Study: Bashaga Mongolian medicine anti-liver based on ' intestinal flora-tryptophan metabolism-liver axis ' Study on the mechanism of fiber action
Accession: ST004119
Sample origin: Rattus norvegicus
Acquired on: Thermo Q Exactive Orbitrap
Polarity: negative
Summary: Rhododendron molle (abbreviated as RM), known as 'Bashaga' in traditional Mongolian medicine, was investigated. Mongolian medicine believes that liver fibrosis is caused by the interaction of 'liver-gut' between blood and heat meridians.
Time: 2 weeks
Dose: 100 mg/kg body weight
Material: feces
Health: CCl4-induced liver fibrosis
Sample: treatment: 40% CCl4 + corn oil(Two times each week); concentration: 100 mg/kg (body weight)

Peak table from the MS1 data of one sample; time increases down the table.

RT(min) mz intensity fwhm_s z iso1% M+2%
4.19 281.1391 6.7e5 11 - - -
4.22 405.1554 1.9e6 9 1 21 -
4.22 583.2942 1.1e6 13 1 32 -
4.22 615.2338 6.1e5 9 1 37 -
4.26 316.1347 1.1e6 19 2 31 -
4.30 423.2750 7.2e6 11 1 27 4
4.30 469.2802 3.2e6 13 1 27 -
4.30 569.3147 2.1e6 11 - - -
4.30 403.2698 1.5e6 11 1 20 -
4.30 481.1138 1.1e6 11 1 28 -
4.30 498.2893 9.2e5 9 1 34 -
4.30 403.2487 7.7e5 43 1 25 -
4.30 496.2737 7.6e5 11 1 29 -
4.30 611.3442 6.5e5 15 1 32 -
4.33 345.2280 9.2e6 11 1 20 2
4.33 511.3272 9.3e5 39 1 28 -
4.33 349.2018 9.2e5 13 - - -
4.33 449.2542 6.0e5 13 1 23 -
4.37 285.1130 9.9e5 9 1 20 -
4.37 137.0232 7.1e5 11 - - -
4.37 373.2593 6.6e5 28 1 23 -
4.40 409.1898 3.6e6 24 1 19 4
4.40 305.1868 1.9e6 9 1 18 -
4.40 327.2175 8.1e5 15 1 25 -
4.40 419.2436 5.8e5 43 1 28 -
4.44 407.2799 3.0e7 11 1 26 4
4.44 279.1599 6.9e5 9 - - -
4.44 341.1966 6.6e5 15 1 25 -
4.44 443.2568 6.4e5 13 1 27 23
4.44 551.3586 6.0e5 26 1 43 -
4.48 503.3375 4.0e6 9 1 32 -
4.48 331.2488 3.7e6 11 1 18 -
4.48 215.1281 2.2e6 11 - - -
4.48 475.2677 8.7e5 22 1 32 -
4.48 553.3186 8.3e5 11 - - -
4.48 406.2678 6.6e5 43 - - -
4.51 553.2837 2.0e6 15 1 33 -
4.51 367.2486 7.7e5 17 1 26 -
4.55 407.1742 2.4e6 13 1 20 3
4.55 489.3222 1.8e6 13 1 34 -
4.55 583.2942 1.1e6 11 1 35 -
4.59 365.2329 3.2e6 11 1 23 -
4.59 329.2331 2.4e6 13 1 20 -
4.59 357.0614 5.9e5 9 - - -
4.62 581.2783 6.6e6 11 1 35 -
4.62 569.3147 5.1e6 9 1 34 -
4.62 301.2017 3.2e6 9 1 17 -
4.62 517.3166 3.0e6 11 1 37 -
4.62 401.0875 2.3e6 11 1 22 -
4.62 815.5666 2.1e6 9 1 46 17
4.62 315.1237 1.4e6 9 - - -
4.62 227.1283 1.2e6 11 1 17 -
4.62 177.0547 6.8e5 7 - - -
4.66 453.2855 1.6e7 9 1 27 4
4.66 393.1951 8.1e6 9 1 19 3
4.66 487.3062 3.0e6 15 1 35 -
4.66 465.3217 1.9e6 13 1 30 -
4.66 451.2698 1.4e6 41 1 22 -
4.66 421.1865 1.2e6 9 1 21 -
4.66 375.1815 1.1e6 9 1 20 -
4.66 357.1342 9.4e5 9 - - -
4.66 420.1298 8.0e5 7 - - -
4.66 293.1063 7.9e5 13 1 14 -
4.66 549.3430 6.6e5 13 1 30 -
4.66 415.1787 6.4e5 22 1 20 -
4.66 265.1443 5.9e5 11 - - -
4.69 363.2175 4.7e6 11 1 24 -
4.69 501.3218 3.3e6 11 1 34 -
4.69 405.2643 2.4e6 43 - - -
4.69 323.1860 1.8e6 11 1 18 -
4.69 297.1129 1.7e6 9 1 22 -
4.69 360.1088 1.5e6 9 1 19 -
4.73 503.3011 8.2e5 13 1 38 -
4.77 473.3268 1.6e6 13 1 35 -
4.77 141.8669 1.5e6 37 - - -
4.77 500.2974 1.3e6 11 1 23 -
4.77 565.2477 6.3e5 11 1 44 -
4.80 291.1236 3.3e6 9 1 17 -
4.80 287.2225 1.8e6 9 1 17 -
4.80 553.3198 1.1e6 13 1 36 -
4.84 229.1439 3.4e7 9 1 13 -
4.84 503.3376 1.5e7 9 1 32 5
4.84 331.2487 6.7e6 15 1 20 3
4.84 567.2990 4.9e6 11 1 33 -
4.84 225.1490 1.8e6 11 1 15 -
4.84 671.2750 1.6e6 11 1 40 8
4.84 251.1261 1.1e6 9 1 19 -
4.84 279.6140 1.0e6 20 2 38 -
4.84 554.3477 7.8e5 9 1 32 -
4.84 675.3060 6.8e5 13 1 32 -
4.87 526.3204 2.2e6 11 1 35 -
4.87 526.2477 7.2e5 9 - - -
4.91 489.3219 1.6e6 13 1 31 -
4.91 535.3636 6.0e5 11 1 40 -
4.95 485.2905 6.1e5 11 1 31 -
4.95 409.1719 5.9e5 11 1 21 -
4.98 453.2855 7.9e6 11 1 28 5
4.98 375.1843 3.0e6 11 1 19 4
4.98 471.3110 2.1e6 9 1 31 -
4.98 517.3167 9.4e5 11 1 35 -
4.98 323.1860 7.6e5 15 1 20 -
5.02 407.2799 6.6e6 13 1 26 4
5.02 327.2173 1.2e6 13 1 20 -
5.06 521.3478 1.1e6 11 1 33 -
5.09 503.3376 7.8e6 20 1 33 5
5.09 566.3327 9.7e5 9 1 32 -
5.16 197.8070 2.1e6 37 - - -
5.16 195.8100 1.8e6 37 - - -
5.16 485.3268 1.3e6 11 1 27 -
5.16 243.8987 8.9e5 24 - - -
5.16 385.2380 7.5e5 11 1 24 -
5.20 214.8792 3.3e6 43 1 3 -
5.20 421.2592 3.1e6 11 1 27 -
5.20 551.2679 1.6e6 11 1 34 -
5.20 195.9051 1.6e6 26 - - -
5.20 122.8928 1.5e6 46 - - -
5.20 267.1599 1.5e6 11 1 15 -
5.20 499.3062 1.2e6 11 1 27 -
5.20 199.8041 1.0e6 37 - - -
5.20 569.3144 7.0e5 13 1 34 -
5.24 579.2624 2.5e6 11 1 36 -
5.24 526.3202 5.9e5 11 - - -
5.27 473.3267 5.9e6 13 1 33 5
5.27 484.3024 3.5e6 11 1 24 7
5.27 241.8984 2.8e6 26 1 3 -
5.27 387.2537 1.7e6 9 1 25 -
5.27 377.2000 1.3e6 11 1 19 -
5.27 553.3199 1.0e6 15 1 35 -
5.27 433.2590 1.0e6 11 1 29 -
5.27 467.3125 9.1e5 6 1 27 -
5.27 421.3067 6.8e5 6 - - -
5.31 221.0812 1.9e6 11 1 14 -
5.35 389.2695 9.7e5 13 1 27 -
5.35 593.3338 6.5e5 11 1 34 -
5.38 487.3424 3.2e7 11 1 33 6
5.38 501.3217 8.8e6 15 1 32 -
5.38 515.3007 5.7e6 9 1 32 -
5.38 533.3477 8.3e5 11 1 33 -
5.38 651.4103 6.8e5 11 1 39 10
5.42 329.2330 2.0e6 24 1 21 -
5.42 572.3202 9.0e5 22 1 35 -
5.49 146.9647 2.9e6 33 - - -
5.49 193.0860 1.5e6 11 1 11 -
5.49 293.1756 1.2e6 9 1 19 -
5.49 399.1838 5.8e5 11 - - -
5.53 451.2696 8.9e5 13 1 28 -
5.56 596.3226 1.5e6 21 1 38 12
5.60 498.2814 8.4e5 9 1 26 -
5.64 487.3424 4.5e7 11 1 33 5
5.64 565.2833 2.2e6 21 1 29 -
5.64 555.3300 1.9e6 11 1 30 -
5.64 377.2000 1.4e6 15 - - -
5.67 539.3042 6.3e6 11 1 33 5
5.67 567.2989 4.7e6 8 1 26 -
5.67 879.6339 4.3e6 8 1 58 18
5.67 453.2620 8.7e5 24 1 28 8
5.67 437.2654 7.2e5 8 - - -
5.67 437.3219 7.1e5 8 - - -
5.67 409.2959 6.8e5 6 1 31 -
5.67 463.3063 6.8e5 28 - - -
5.67 391.2587 5.9e5 8 - - -
5.71 437.2903 1.2e8 11 1 29 4
5.71 391.2850 9.4e7 11 1 25 3
5.71 783.5765 5.5e7 8 1 51 15
5.71 165.0182 7.6e6 11 1 9 -
5.71 315.2538 6.1e6 11 1 17 -
5.71 459.2725 5.6e6 11 1 28 4
5.71 537.2150 4.3e6 11 1 30 10
5.71 883.5011 3.4e6 8 1 60 24
5.71 121.0281 2.3e6 11 1 6 -
5.71 499.3060 1.9e6 11 1 37 -
5.71 551.3040 1.8e6 19 1 33 -
5.71 805.5584 1.5e6 8 1 64 -
5.71 926.4824 1.2e6 11 1 62 21
5.71 721.4286 1.1e6 19 1 40 -
5.71 325.1840 9.6e5 11 1 9 -
5.71 461.2910 9.3e5 11 1 27 -
5.71 126.9037 6.8e5 21 - - -
5.71 160.0240 6.0e5 8 - - -
5.74 359.1895 1.8e7 19 1 20 4
5.74 257.1755 3.1e6 8 1 12 -
5.74 497.3483 5.9e5 11 1 35 -
5.78 593.3339 8.6e5 15 1 47 -
5.78 381.1715 7.8e5 17 - - -
5.81 471.3111 3.6e6 15 1 33 -
5.81 146.9647 2.9e6 19 - - -
5.81 486.3179 2.7e6 9 1 33 -
5.81 469.3281 6.1e5 9 1 32 -
5.85 595.3494 4.0e7 9 1 37 7
5.85 658.3449 4.1e6 9 1 37 13
5.85 187.8600 3.3e6 54 1 4 67
5.85 141.8668 2.8e6 47 1 2 57
5.85 617.3309 1.9e6 9 1 38 -
5.85 160.8408 1.5e6 19 - - -
5.85 162.8379 1.3e6 54 - - -
5.85 631.3260 7.1e5 9 1 39 -
5.85 593.1295 5.9e5 9 1 29 -
5.88 537.2886 4.4e6 11 1 27 -
5.88 553.3200 2.5e6 13 1 37 -
5.88 504.3690 1.4e6 9 1 39 -
5.88 879.6340 1.3e6 9 - - -
5.92 538.3533 1.4e6 9 1 46 -
5.95 407.2799 3.0e6 9 1 28 4
5.99 499.3062 1.8e7 9 1 33 -
5.99 489.3585 8.3e5 11 1 29 -
5.99 309.1705 7.0e5 9 - - -
6.03 435.2747 1.4e7 9 1 27 -
6.03 485.3269 8.2e6 17 1 32 -
6.03 389.2694 8.0e6 9 1 25 -
6.03 293.1757 3.9e6 9 1 17 -
6.03 473.3270 1.8e6 11 1 34 -
6.03 236.1049 9.0e5 9 - - -
6.03 457.2568 7.3e5 9 1 26 -
6.06 449.3270 1.1e6 24 1 30 -
6.06 311.2226 8.3e5 13 - - -
6.13 313.2383 2.8e6 11 1 18 2
6.13 580.3274 1.3e6 11 1 39 -
6.17 315.2539 2.1e6 17 1 18 -
6.17 363.2538 9.0e5 9 1 21 -
6.17 482.2868 7.6e5 9 1 25 -
6.21 437.2904 3.0e6 15 1 27 -
6.28 309.1704 3.6e6 11 1 17 -
6.28 505.3531 1.4e6 11 1 30 -
6.28 459.2727 1.3e6 15 1 28 -
6.31 391.2851 5.0e7 13 1 26 4
6.31 473.3267 1.5e7 9 1 31 5
6.31 424.2466 4.8e6 11 1 19 3
6.31 783.5766 2.9e6 9 1 53 15
6.31 645.4936 1.9e6 9 1 39 9
6.31 536.3223 1.3e6 9 1 34 -
6.31 491.2098 1.1e6 13 1 28 -
6.31 427.2614 6.2e5 9 1 21 29
6.35 487.3425 1.1e7 9 1 33 5
6.42 485.3268 7.2e6 11 1 30 -
6.42 377.2694 1.5e6 11 1 22 -
6.46 407.3276 7.8e5 9 1 27 -
6.49 374.2446 1.4e6 11 1 24 -
6.49 420.2501 1.3e6 11 1 26 -
6.49 580.3273 1.3e6 11 1 33 8
6.49 146.9374 1.1e6 63 - - -
6.53 321.2068 1.8e6 9 1 21 -
6.53 596.3222 1.3e6 13 1 36 7
6.60 305.1756 1.4e6 11 1 19 -
6.60 311.2225 1.1e6 15 1 18 -
6.64 239.1284 2.2e6 9 1 14 -
6.64 195.1382 2.1e6 9 1 13 -
6.71 313.2382 2.8e6 17 1 20 2
6.71 293.1757 1.2e6 9 1 18 -
6.71 523.3093 5.8e5 13 1 30 -
6.78 455.3163 8.3e5 9 1 36 -
6.82 438.2621 1.4e7 13 1 21 4
6.82 487.3424 4.3e6 15 1 31 5
6.82 450.2622 6.6e5 15 1 22 -
6.86 457.3319 3.8e7 9 1 31 5
6.86 389.2694 4.0e6 15 1 29 2
6.86 525.3191 1.7e6 11 1 34 7
6.89 471.3110 3.1e6 9 1 29 -
6.89 641.4625 7.5e5 39 1 41 13
6.93 505.3532 2.5e6 9 1 32 -
6.96 535.2730 1.8e6 11 1 28 -
7.07 241.8984 7.7e6 22 1 1 37
7.07 214.8792 4.7e6 86 1 3 30
7.07 195.9051 4.3e6 22 1 2 1
7.07 168.8859 2.1e6 86 - - -
7.07 190.9275 9.8e5 48 - - -
7.07 279.2326 9.8e5 9 1 23 -
7.07 170.8830 6.9e5 86 - - -
7.07 213.9158 6.9e5 22 - - -
7.07 224.9081 6.8e5 30 - - -
7.11 197.8070 2.1e6 86 - - -
7.11 122.8928 2.0e6 86 - - -
7.11 195.8100 1.6e6 86 1 2 -
7.11 146.9374 1.2e6 17 - - -
7.11 245.8943 1.1e6 19 1 4 14
7.11 199.8041 1.1e6 86 - - -
7.11 186.8967 7.0e5 86 - - -
7.11 124.8899 6.2e5 74 - - -
7.14 479.3009 2.3e6 9 1 31 -
7.14 433.2953 1.2e6 9 - - -
7.14 453.3007 7.8e5 9 1 28 -
7.18 116.9272 1.8e6 39 - - -
7.18 285.2068 1.0e6 9 - - -
7.22 485.3268 3.5e6 8 1 32 -
7.22 476.2779 1.9e6 11 1 37 -
7.25 849.6232 1.6e7 8 1 60 19
7.25 537.2884 4.5e6 10 1 28 -
7.25 457.3315 3.6e6 8 1 32 -
7.25 449.3268 1.6e6 10 1 23 -
7.25 500.2781 6.6e5 10 - - -
7.25 877.6174 6.1e5 6 - - -
7.28 391.2850 3.7e8 8 1 26 4
7.28 783.5765 1.3e8 8 1 54 15
7.28 307.1911 5.9e7 8 1 19 2
7.28 437.2902 2.8e7 8 1 28 6
7.28 805.5585 1.1e7 8 1 53 18
7.28 427.2614 6.8e6 10 1 30 30
7.28 483.2722 6.2e6 10 1 28 5
7.28 289.1806 5.9e6 8 1 19 -
7.28 491.2098 5.7e6 10 1 35 5
7.28 837.4943 5.2e6 8 1 53 12
7.28 165.0181 4.5e6 10 1 9 -
7.28 836.4873 3.5e6 8 - - -
7.28 580.3272 3.0e6 13 1 47 10
7.28 615.3887 1.5e6 6 - - -
7.28 121.0281 1.4e6 13 1 9 -
7.28 534.1917 1.2e6 10 1 44 -
7.28 460.0827 1.0e6 10 - - -
7.28 972.6177 8.1e5 8 1 49 -
7.28 454.2809 7.2e5 8 - - -
7.28 487.1013 7.0e5 10 - - -
7.28 391.4920 6.7e5 8 - - -
7.28 245.1905 6.2e5 8 - - -
7.32 459.2725 4.3e6 15 1 31 -
7.32 116.9271 3.0e6 19 - - -
7.32 476.2624 2.6e6 10 1 22 -
7.32 392.1688 1.1e6 8 - - -
7.32 432.0561 1.0e6 13 - - -
7.32 449.2432 8.3e5 10 1 33 16
7.32 375.1787 6.7e5 8 - - -
7.32 135.9697 6.5e5 13 - - -
7.32 508.1998 6.1e5 13 1 48 -
7.36 389.2695 1.4e7 11 1 25 16
7.36 564.3305 1.1e6 10 1 32 -
7.36 160.8408 9.0e5 19 - - -
7.36 434.0525 8.4e5 8 1 43 -
7.39 315.2538 4.2e6 9 1 18 -
7.39 168.8859 1.5e6 9 - - -
7.43 487.3427 1.2e6 9 1 34 -
7.43 461.3270 7.5e5 9 - - -
7.46 452.2780 2.6e6 11 1 23 -
7.50 214.8792 3.2e6 59 - - -
7.50 195.9051 2.5e6 55 1 2 -
7.50 122.8928 1.5e6 59 1 3 35
7.50 168.8860 1.4e6 50 1 2 -
7.50 415.2810 9.8e5 11 1 21 -
7.53 455.3164 1.7e7 9 1 32 -
7.53 197.8071 2.1e6 70 - - -
7.53 195.8100 1.6e6 70 - - -
7.53 523.3079 1.2e6 13 1 30 -
7.53 199.8041 1.0e6 70 - - -
7.53 504.3691 8.0e5 9 1 33 -
7.53 309.2069 7.9e5 15 1 22 -
7.53 473.3271 7.9e5 11 1 27 -
7.61 538.3533 1.3e6 9 1 35 6
7.61 471.3113 6.5e5 24 - - -
7.68 433.3318 1.0e6 13 1 27 -
7.72 241.8985 4.7e6 52 - - -
7.72 349.2381 2.2e6 9 1 19 -
7.72 146.9374 1.3e6 115 1 2 -
7.72 535.2731 1.1e6 15 1 28 -
7.72 216.8760 1.0e6 55 - - -
7.72 339.1995 7.3e5 70 - - -
7.75 452.2779 1.7e7 9 1 24 4
7.75 552.2027 7.3e5 9 1 36 -
7.75 520.2652 6.2e5 9 1 27 -
7.79 311.2225 4.6e6 11 1 18 2
7.79 725.3955 6.4e5 9 1 41 -
7.86 116.9272 3.0e6 22 - - -
7.90 271.2277 5.8e6 11 1 18 2
7.90 540.3302 4.2e6 11 1 27 5
7.90 537.3250 7.3e5 13 1 32 -
7.97 309.2069 4.9e6 9 1 20 -
8.04 449.3269 2.5e6 11 1 30 -
8.08 295.2275 1.9e6 11 1 20 -
8.08 190.9275 9.9e5 115 1 2 -
8.08 429.2966 8.9e5 11 1 26 -
8.12 483.3112 1.6e6 9 1 33 -
8.15 455.3164 7.7e6 9 1 32 -
8.15 478.2935 2.3e6 9 1 25 5
8.19 436.2829 2.1e6 11 1 23 -
8.19 725.3956 7.6e5 9 1 44 -
8.26 457.3325 1.2e6 9 1 34 -
8.26 373.2050 1.2e6 24 1 25 6
8.30 363.2538 1.8e6 9 1 24 -
8.34 566.3457 9.7e5 11 1 31 7
8.37 233.1542 1.8e6 9 1 14 -
8.37 141.8669 7.6e5 35 - - -
8.41 243.8989 3.6e6 102 - - -
8.41 245.8943 1.4e6 102 - - -
8.52 313.2382 1.4e6 9 1 20 -
8.55 297.2431 3.7e7 11 1 19 2
8.55 328.2490 2.0e6 9 1 19 -
8.55 365.2304 1.3e6 11 1 17 -
8.55 485.3267 1.1e6 11 1 35 -
8.55 422.1081 1.1e6 13 1 22 74
8.59 397.1679 2.0e6 11 1 22 10
8.59 458.0849 6.9e5 11 1 23 104
8.59 462.2987 6.7e5 11 1 26 -
8.66 407.3164 2.3e6 9 1 27 5
8.66 509.2880 1.4e6 28 1 30 5
8.70 363.2751 1.6e6 9 1 18 -
8.70 537.3275 1.1e6 11 1 31 -
8.77 568.2173 9.1e5 9 1 34 68
8.77 604.1943 8.6e5 9 1 27 88
8.84 391.2853 9.8e5 9 1 27 -
8.92 377.2695 7.2e6 9 1 24 3
8.92 407.3164 1.9e6 9 1 28 -
8.92 457.3322 1.8e6 9 1 33 -
8.95 375.2539 7.5e5 9 1 24 -
8.99 537.3276 1.9e6 11 1 28 9
